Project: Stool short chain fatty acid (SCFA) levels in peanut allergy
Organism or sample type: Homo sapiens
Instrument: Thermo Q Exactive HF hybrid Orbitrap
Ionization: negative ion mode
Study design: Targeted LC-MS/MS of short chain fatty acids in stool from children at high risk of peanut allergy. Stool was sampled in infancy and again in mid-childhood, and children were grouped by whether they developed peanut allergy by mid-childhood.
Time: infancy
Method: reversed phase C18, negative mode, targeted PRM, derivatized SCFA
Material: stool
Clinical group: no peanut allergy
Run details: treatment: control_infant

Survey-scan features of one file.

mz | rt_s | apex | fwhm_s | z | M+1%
228.903 | 350 | 1.9e4 | 137 | - | -
239.054 | 350 | 1.5e4 | 16 | - | -
320.904 | 350 | 1.1e4 | 5 | - | -
254.906 | 350 | 8.6e3 | 7 | - | -
178.815 | 351 | 2.8e4 | 60 | - | -
230.766 | 351 | 2.4e4 | 5 | - | -
152.925 | 351 | 2.1e4 | 69 | - | -
343.867 | 351 | 1.5e4 | 68 | - | -
230.900 | 351 | 1.3e4 | 64 | - | -
274.960 | 351 | 9.7e3 | 20 | - | -
305.918 | 351 | 8.8e3 | 47 | - | -
352.873 | 351 | 7.7e3 | 2 | - | -
234.761 | 351 | 1.7e4 | 6 | - | -
155.873 | 351 | 1.6e4 | 29 | - | -
296.089 | 351 | 1.3e4 | 2 | - | -
166.014 | 351 | 1.0e4 | 28 | - | -
244.888 | 351 | 9.3e3 | 42 | - | -
265.890 | 351 | 2.5e4 | 63 | - | -
182.921 | 351 | 1.2e4 | 10 | - | -
337.889 | 351 | 1.0e4 | 3 | - | -
266.910 | 351 | 1.0e4 | 6 | - | -
250.965 | 351 | 1.0e4 | 45 | - | -
343.894 | 351 | 9.1e3 | 17 | - | -
216.898 | 351 | 8.3e3 | 18 | - | -
255.033 | 351 | 7.6e3 | 16 | - | -
327.974 | 351 | 1.5e4 | 34 | - | -
159.893 | 351 | 1.3e4 | 36 | - | -
194.946 | 351 | 1.1e4 | 6 | - | -
388.892 | 351 | 9.2e3 | 28 | - | -
288.901 | 351 | 8.2e3 | 10 | - | -
208.983 | 351 | 5.6e3 | 2 | - | -
384.875 | 351 | 5.6e3 | 2 | - | -
228.963 | 352 | 1.4e4 | 67 | - | -
239.123 | 352 | 1.2e4 | 31 | - | -
160.914 | 352 | 1.1e4 | 5 | - | -
156.987 | 352 | 8.7e3 | 10 | - | -
162.912 | 352 | 7.0e3 | 7 | - | -
320.891 | 352 | 5.6e3 | 2 | - | -
231.087 | 352 | 5.4e3 | 5 | - | -
190.014 | 352 | 9.5e3 | 2 | - | -
243.087 | 352 | 7.5e3 | 50 | - | -
225.915 | 352 | 9.0e3 | 60 | - | -
196.885 | 352 | 8.2e3 | 19 | - | -
201.113 | 352 | 5.8e3 | 2 | - | -
207.877 | 352 | 5.7e3 | 1 | - | -
345.902 | 352 | 5.4e3 | 3 | - | -
216.928 | 352 | 8.9e3 | 32 | - | -
156.066 | 352 | 8.1e3 | 52 | - | -
227.053 | 352 | 6.8e3 | 27 | - | -
273.924 | 352 | 6.3e3 | 38 | - | -
189.076 | 353 | 6.6e3 | 29 | - | -
168.923 | 353 | 6.1e3 | 1 | - | -
213.022 | 353 | 9.9e3 | 48 | - | -
267.887 | 353 | 7.5e3 | 63 | - | -
224.883 | 353 | 7.4e3 | 62 | - | -
172.069 | 353 | 7.3e3 | 46 | - | -
159.886 | 353 | 7.0e3 | 5 | - | -
390.875 | 353 | 6.3e3 | 7 | - | -
255.922 | 353 | 1.6e4 | 12 | - | -
188.933 | 353 | 1.5e4 | 37 | - | -
282.937 | 353 | 1.0e4 | 64 | - | -
160.914 | 353 | 9.6e3 | 5 | - | -
153.932 | 353 | 6.5e3 | 2 | - | -
210.983 | 354 | 9.5e3 | 13 | - | -
256.921 | 354 | 6.1e3 | 2 | - | -
339.908 | 354 | 1.1e4 | 5 | - | -
236.936 | 354 | 8.8e3 | 9 | - | -
207.051 | 354 | 7.6e3 | 9 | - | -
318.875 | 354 | 7.2e3 | 3 | - | -
301.918 | 354 | 1.5e4 | 67 | - | -
194.936 | 354 | 7.4e3 | 12 | - | -
392.870 | 354 | 7.4e3 | 4 | - | -
222.911 | 354 | 5.8e3 | 10 | - | -
351.095 | 354 | 1.0e4 | 2 | - | -
194.009 | 354 | 1.0e4 | 5 | - | -
180.929 | 354 | 9.2e3 | 9 | - | -
305.089 | 354 | 6.0e3 | 3 | - | -
267.924 | 354 | 5.4e3 | 3 | - | -
180.923 | 355 | 2.2e4 | 68 | - | -
197.027 | 355 | 8.1e3 | 4 | - | -
168.948 | 355 | 6.6e3 | 2 | - | -
384.894 | 355 | 5.9e3 | 10 | - | -
237.924 | 355 | 5.4e3 | 7 | - | -
324.859 | 355 | 5.3e3 | 4 | - | -
323.901 | 355 | 9.5e3 | 64 | - | -
317.034 | 355 | 6.8e3 | 2 | - | -
252.099 | 355 | 6.1e3 | 2 | - | -
173.118 | 355 | 6.3e3 | 6 | - | -
388.874 | 355 | 6.2e3 | 8 | - | -
256.921 | 355 | 6.1e3 | 10 | - | -
356.924 | 355 | 7.5e3 | 64 | - | -
361.873 | 356 | 2.5e4 | 138 | - | -
216.909 | 356 | 7.0e3 | 10 | - | -
273.098 | 356 | 6.7e3 | 15 | - | -
161.893 | 356 | 6.5e3 | 3 | - | -
202.918 | 356 | 6.4e3 | 7 | - | -
301.935 | 356 | 6.3e3 | 18 | - | -
268.921 | 356 | 6.3e3 | 2 | - | -
171.831 | 356 | 5.8e3 | 3 | - | -
207.878 | 356 | 5.5e3 | 6 | - | -
235.862 | 356 | 9.6e3 | 7 | - | -
289.890 | 356 | 5.4e3 | 2 | - | -
174.914 | 356 | 1.5e4 | 7 | - | -
210.950 | 356 | 8.6e3 | 62 | - | -
411.894 | 356 | 7.5e3 | 54 | - | -
168.948 | 356 | 7.2e3 | 2 | - | -
187.061 | 356 | 7.0e3 | 20 | - | -
309.857 | 356 | 6.8e3 | 3 | - | -
193.926 | 356 | 6.1e3 | 17 | - | -
197.807 | 356 | 5.9e3 | 5 | - | -
202.960 | 356 | 5.8e3 | 11 | - | -
172.867 | 356 | 5.7e3 | 14 | - | -
174.998 | 357 | 1.3e4 | 4 | - | -
181.017 | 357 | 7.9e3 | 3 | - | -
345.902 | 357 | 6.4e3 | 3 | - | -
164.034 | 357 | 5.7e3 | 7 | - | -
273.135 | 357 | 5.7e3 | 5 | - | -
307.856 | 358 | 1.1e4 | 47 | - | -
171.940 | 358 | 5.6e3 | 11 | - | -
265.851 | 358 | 1.6e4 | 63 | - | -
186.113 | 358 | 5.8e3 | 30 | - | -
209.833 | 359 | 2.1e4 | 62 | - | -
160.914 | 359 | 8.2e3 | 4 | - | -
337.079 | 359 | 2.1e4 | 3 | - | -
293.885 | 359 | 1.8e4 | 66 | - | -
341.089 | 359 | 1.2e4 | 3 | - | -
168.947 | 359 | 7.1e3 | 8 | - | -
327.051 | 359 | 5.6e3 | 2 | - | -
291.074 | 359 | 2.9e4 | 3 | - | -
200.997 | 359 | 1.7e4 | 3 | - | -
354.069 | 359 | 1.6e4 | 3 | - | -
277.094 | 359 | 1.5e4 | 3 | - | -
323.100 | 359 | 1.3e4 | 3 | - | -
200.940 | 359 | 7.2e3 | 24 | - | -
309.880 | 359 | 2.0e4 | 63 | - | -
340.090 | 359 | 1.4e4 | 3 | - | -
364.878 | 360 | 6.0e3 | 7 | - | -
196.894 | 360 | 5.7e3 | 11 | - | -
313.071 | 360 | 7.4e3 | 3 | - | -
171.831 | 360 | 7.3e3 | 6 | - | -
390.902 | 360 | 6.2e3 | 11 | - | -
160.841 | 360 | 1.3e4 | 51 | - | -
168.835 | 360 | 6.6e3 | 20 | - | -
345.902 | 360 | 6.2e3 | 11 | - | -
196.061 | 360 | 5.4e3 | 3 | - | -
342.825 | 361 | 6.1e3 | 4 | - | -
375.844 | 361 | 5.7e3 | 23 | - | -
235.991 | 361 | 9.7e3 | 7 | - | -
160.915 | 361 | 9.7e3 | 3 | - | -
155.070 | 361 | 6.6e3 | 5 | - | -
172.929 | 361 | 5.4e3 | 21 | - | -
166.907 | 361 | 5.3e3 | 8 | - | -
329.102 | 361 | 9.3e3 | 3 | - | -
268.921 | 361 | 5.9e3 | 5 | - | -
356.121 | 362 | 1.5e4 | 3 | - | -
216.919 | 362 | 1.4e4 | 51 | - | -
180.930 | 362 | 8.5e3 | 2 | - | -
263.889 | 362 | 7.1e3 | 22 | - | -
259.909 | 362 | 5.7e3 | 3 | - | -
187.873 | 362 | 1.1e4 | 63 | - | -
272.890 | 362 | 7.3e3 | 19 | - | -
235.862 | 362 | 7.2e3 | 2 | - | -
314.924 | 362 | 5.9e3 | 12 | - | -
159.886 | 362 | 5.6e3 | 5 | - | -
226.900 | 362 | 6.0e3 | 15 | - | -
360.132 | 362 | 6.7e3 | 2 | - | -
161.893 | 363 | 6.1e3 | 13 | - | -
247.924 | 363 | 2.0e4 | 64 | - | -
375.878 | 363 | 1.7e4 | 137 | - | -
180.929 | 363 | 9.8e3 | 6 | - | -
160.914 | 363 | 6.8e3 | 2 | - | -
438.874 | 363 | 6.6e3 | 5 | - | -
388.874 | 363 | 5.5e3 | 10 | - | -
424.819 | 363 | 5.3e3 | 6 | - | -
220.913 | 364 | 1.3e4 | 65 | - | -
171.831 | 364 | 6.7e3 | 5 | - | -
292.871 | 364 | 6.2e3 | 22 | - | -
236.912 | 364 | 5.9e3 | 6 | - | -
367.907 | 364 | 5.7e3 | 3 | - | -
345.864 | 364 | 5.7e3 | 5 | - | -
387.876 | 364 | 5.4e3 | 15 | - | -
320.891 | 364 | 6.5e3 | 2 | - | -
173.118 | 364 | 6.8e3 | 13 | - | -
166.907 | 364 | 6.5e3 | 3 | - | -
240.911 | 364 | 1.8e4 | 40 | - | -
287.906 | 364 | 7.9e3 | 62 | - | -
180.812 | 364 | 6.7e3 | 16 | - | -
172.982 | 364 | 6.6e3 | 21 | - | -
158.892 | 364 | 5.9e3 | 9 | - | -
194.988 | 364 | 5.7e3 | 6 | - | -
275.906 | 365 | 1.3e4 | 66 | - | -
265.131 | 365 | 5.4e3 | 1 | - | -
214.970 | 365 | 5.3e3 | 3 | - | -
235.861 | 365 | 1.0e4 | 5 | - | -
182.921 | 365 | 8.7e3 | 2 | - | -
174.914 | 365 | 1.5e4 | 4 | - | -
323.909 | 365 | 1.1e4 | 53 | - | -
296.089 | 365 | 1.0e4 | 3 | - | -
377.867 | 365 | 9.0e3 | 28 | - | -
309.857 | 365 | 6.2e3 | 5 | - | -
239.092 | 365 | 5.7e3 | 11 | - | -
219.931 | 365 | 5.4e3 | 5 | - | -
295.905 | 365 | 5.4e3 | 2 | - | -
278.078 | 365 | 1.2e4 | 3 | - | -
332.066 | 365 | 1.0e4 | 3 | - | -
196.894 | 365 | 7.4e3 | 6 | - | -
463.896 | 365 | 5.5e3 | 7 | - | -
207.051 | 366 | 7.1e3 | 41 | - | -
410.082 | 366 | 7.0e3 | 2 | - | -
240.994 | 366 | 1.3e4 | 3 | - | -
379.922 | 366 | 6.1e3 | 28 | - | -
283.947 | 366 | 6.3e3 | 5 | - | -
343.098 | 366 | 5.3e3 | 2 | - | -
162.838 | 367 | 1.3e4 | 41 | - | -
166.926 | 367 | 1.2e4 | 41 | - | -
171.019 | 367 | 8.5e3 | 14 | - | -
160.914 | 367 | 7.8e3 | 3 | - | -
169.086 | 367 | 5.3e3 | 9 | - | -
417.925 | 367 | 6.2e3 | 18 | - | -
362.184 | 367 | 1.6e4 | 3 | - | -
261.134 | 367 | 1.1e4 | 10 | - | -
153.996 | 367 | 9.7e3 | 3 | - | -
365.889 | 367 | 8.7e3 | 18 | - | -
181.931 | 367 | 6.1e3 | 14 | - | -
155.070 | 367 | 6.0e3 | 12 | - | -
204.892 | 368 | 6.1e3 | 7 | - | -
182.921 | 368 | 1.0e4 | 5 | - | -
291.074 | 368 | 9.8e3 | 3 | - | -
343.894 | 368 | 7.4e3 | 45 | - | -
168.919 | 368 | 6.6e3 | 2 | - | -
201.113 | 368 | 5.9e3 | 12 | - | -
196.946 | 369 | 1.5e4 | 66 | - | -
323.100 | 369 | 1.0e4 | 3 | - | -
235.990 | 369 | 9.9e3 | 5 | - | -
171.831 | 369 | 8.7e3 | 5 | - | -
468.897 | 369 | 6.0e3 | 2 | - | -
160.914 | 369 | 9.3e3 | 2 | - | -
290.903 | 369 | 8.0e3 | 63 | - | -
189.870 | 369 | 7.9e3 | 57 | - | -
154.014 | 369 | 2.9e4 | 4 | - | -
353.147 | 369 | 2.0e4 | 3 | - | -
168.948 | 369 | 8.3e3 | 2 | - | -
255.033 | 369 | 6.8e3 | 28 | - | -
257.819 | 370 | 1.4e4 | 60 | - | -
191.931 | 370 | 8.0e3 | 12 | - | -
283.065 | 370 | 1.2e4 | 22 | - | -
171.831 | 370 | 8.7e3 | 2 | - | -
318.875 | 370 | 5.5e3 | 9 | - | -
241.108 | 370 | 5.5e3 | 3 | - | -
352.873 | 370 | 5.4e3 | 11 | - | -
190.014 | 371 | 1.0e4 | 7 | - | -
250.916 | 371 | 6.9e3 | 21 | - | -
162.982 | 371 | 6.2e3 | 5 | - | -
171.940 | 371 | 5.6e3 | 5 | - | -
174.915 | 371 | 1.5e4 | 2 | - | -
235.862 | 371 | 9.2e3 | 4 | - | -
164.895 | 371 | 7.0e3 | 20 | - | -
197.923 | 371 | 2.1e4 | 70 | - | -
179.902 | 371 | 7.2e3 | 31 | - | -
244.897 | 371 | 6.4e3 | 8 | - | -
160.914 | 371 | 9.9e3 | 4 | - | -
363.870 | 371 | 8.8e3 | 62 | - | -
301.934 | 371 | 6.5e3 | 8 | - | -
354.958 | 371 | 5.5e3 | 2 | - | -
383.852 | 371 | 5.3e3 | 6 | - | -
202.918 | 372 | 5.4e3 | 11 | - | -
220.924 | 372 | 5.9e3 | 8 | - | -
168.919 | 372 | 5.7e3 | 5 | - | -
226.900 | 372 | 5.6e3 | 3 | - | -
174.914 | 372 | 1.3e4 | 2 | - | -
180.930 | 372 | 9.4e3 | 7 | - | -
182.921 | 372 | 8.1e3 | 5 | - | -
219.862 | 372 | 7.8e3 | 61 | - | -
168.948 | 372 | 7.2e3 | 3 | - | -
249.919 | 372 | 7.2e3 | 45 | - | -
295.882 | 372 | 6.9e3 | 25 | - | -
193.926 | 372 | 5.5e3 | 14 | - | -
295.905 | 372 | 5.3e3 | 10 | - | -
245.103 | 372 | 1.1e4 | 64 | - | -
333.899 | 372 | 9.6e3 | 64 | - | -
171.831 | 372 | 8.0e3 | 6 | - | -
389.892 | 372 | 6.6e3 | 21 | - | -
241.102 | 373 | 1.1e4 | 3 | - | -
222.983 | 373 | 5.8e3 | 3 | - | -
194.937 | 373 | 5.5e3 | 9 | - | -
196.894 | 373 | 5.4e3 | 7 | - | -
174.997 | 373 | 1.4e4 | 4 | - | -
256.895 | 373 | 7.9e3 | 24 | - | -
320.891 | 373 | 5.6e3 | 4 | - | -
423.008 | 373 | 9.0e3 | 2 | - | -
406.092 | 373 | 7.3e3 | 2 | - | -
200.129 | 373 | 6.7e3 | 57 | - | -
168.948 | 373 | 6.4e3 | 1 | - | -
153.932 | 373 | 6.1e3 | 8 | - | -
199.921 | 374 | 1.0e4 | 49 | - | -
163.039 | 374 | 7.7e3 | 65 | - | -
160.914 | 374 | 7.2e3 | 2 | - | -
195.967 | 374 | 5.6e3 | 12 | - | -
354.957 | 374 | 5.6e3 | 2 | - | -
238.083 | 374 | 1.2e4 | 3 | - | -
295.051 | 374 | 9.5e3 | 2 | - | -
180.929 | 374 | 8.3e3 | 4 | - | -
168.947 | 374 | 6.8e3 | 2 | - | -
365.889 | 375 | 7.0e3 | 7 | - | -
164.034 | 375 | 5.5e3 | 20 | - | -
171.831 | 375 | 7.2e3 | 8 | - | -
259.909 | 375 | 6.4e3 | 5 | - | -
324.859 | 375 | 5.6e3 | 13 | - | -
235.861 | 375 | 9.4e3 | 8 | - | -
231.124 | 375 | 7.5e3 | 25 | - | -
168.948 | 375 | 7.4e3 | 2 | - | -
384.894 | 375 | 6.0e3 | 5 | - | -
169.086 | 375 | 5.4e3 | 9 | - | -
167.836 | 376 | 2.4e4 | 59 | - | -
174.914 | 376 | 1.5e4 | 7 | - | -
182.899 | 376 | 1.2e4 | 65 | - | -
170.832 | 376 | 1.0e4 | 60 | - | -
160.914 | 376 | 9.4e3 | 3 | - | -
312.066 | 376 | 7.9e3 | 3 | - | -
469.913 | 376 | 6.3e3 | 2 | - | -
204.956 | 376 | 6.1e3 | 9 | - | -
391.897 | 376 | 5.5e3 | 5 | - | -
320.064 | 376 | 1.8e4 | 3 | - | -
182.921 | 376 | 1.1e4 | 22 | - | -
190.014 | 376 | 1.0e4 | 4 | - | -
196.885 | 376 | 7.2e3 | 35 | - | -
369.861 | 376 | 6.4e3 | 15 | - | -
296.948 | 376 | 5.3e3 | 10 | - | -
171.019 | 376 | 8.6e3 | 8 | - | -
355.957 | 376 | 2.0e4 | 3 | - | -
325.056 | 376 | 7.9e3 | 2 | - | -
168.835 | 376 | 7.3e3 | 37 | - | -
242.875 | 376 | 6.1e3 | 2 | - | -
272.890 | 376 | 5.3e3 | 8 | - | -
156.987 | 377 | 6.8e3 | 36 | - | -
166.907 | 377 | 5.3e3 | 3 | - | -
463.896 | 377 | 6.0e3 | 12 | - | -
168.948 | 377 | 7.9e3 | 1 | - | -
162.912 | 377 | 6.8e3 | 52 | - | -
187.061 | 377 | 6.6e3 | 40 | - | -
168.919 | 377 | 5.5e3 | 3 | - | -
326.075 | 378 | 8.2e3 | 3 | - | -
191.931 | 378 | 7.9e3 | 12 | - | -
392.870 | 378 | 6.4e3 | 18 | - | -
309.084 | 378 | 1.6e4 | 3 | - | -
174.998 | 378 | 1.1e4 | 2 | - | -
180.929 | 378 | 8.4e3 | 4 | - | -
299.055 | 378 | 7.7e3 | 2 | - | -
160.914 | 378 | 8.2e3 | 5 | - | -
345.864 | 378 | 5.6e3 | 4 | - | -
263.890 | 379 | 5.6e3 | 17 | - | -
294.129 | 379 | 1.9e4 | 3 | - | -
346.102 | 379 | 1.5e4 | 3 | - | -
377.003 | 379 | 1.1e4 | 4 | - | -
392.108 | 379 | 9.6e3 | 3 | - | -
168.948 | 379 | 6.7e3 | 2 | - | -
375.005 | 380 | 1.7e4 | 3 | - | -
264.063 | 380 | 1.2e4 | 3 | - | -
322.152 | 380 | 1.0e4 | 3 | - | -
266.910 | 380 | 6.9e3 | 25 | - | -
387.876 | 380 | 5.3e3 | 3 | - | -
296.089 | 380 | 2.5e4 | 3 | - | -
323.100 | 380 | 2.3e4 | 3 | - | -
242.875 | 380 | 5.3e3 | 1 | - | -
181.931 | 380 | 5.3e3 | 8 | - | -
291.110 | 380 | 2.4e4 | 4 | - | -
212.020 | 380 | 1.6e4 | 50 | - | -
347.137 | 380 | 1.1e4 | 3 | - | -
155.045 | 380 | 6.1e3 | 6 | - | -
299.114 | 380 | 6.1e3 | 6 | - | -
320.118 | 380 | 5.8e3 | 2 | - | -
291.074 | 381 | 8.7e3 | 2 | - | -
386.096 | 381 | 6.4e3 | 2 | - | -
238.890 | 381 | 5.9e3 | 17 | - | -
287.079 | 381 | 1.3e4 | 2 | - | -
279.110 | 381 | 1.1e4 | 4 | - | -
180.812 | 381 | 8.0e3 | 12 | - | -
200.940 | 381 | 6.7e3 | 36 | - | -
390.875 | 381 | 6.0e3 | 4 | - | -
201.113 | 381 | 5.8e3 | 14 | - | -
180.930 | 382 | 9.0e3 | 5 | - | -
168.919 | 382 | 5.8e3 | 8 | - | -
271.065 | 382 | 5.4e3 | 16 | - | -
227.053 | 382 | 5.3e3 | 12 | - | -
282.073 | 382 | 9.6e3 | 3 | - | -
263.150 | 382 | 9.5e3 | 43 | - | -
168.948 | 382 | 7.1e3 | 4 | - | -
171.831 | 383 | 7.6e3 | 2 | - | -
438.874 | 383 | 6.6e3 | 44 | - | -
189.076 | 383 | 5.7e3 | 5 | - | -
268.921 | 383 | 5.5e3 | 4 | - | -
174.914 | 383 | 1.4e4 | 4 | - | -
389.892 | 383 | 5.4e3 | 18 | - | -
235.862 | 383 | 8.1e3 | 4 | - | -
287.023 | 384 | 7.5e3 | 2 | - | -
400.111 | 384 | 6.1e3 | 3 | - | -
309.857 | 384 | 6.1e3 | 26 | - | -
354.958 | 384 | 5.3e3 | 5 | - | -
337.116 | 384 | 1.6e4 | 3 | - | -
294.073 | 384 | 1.3e4 | 4 | - | -
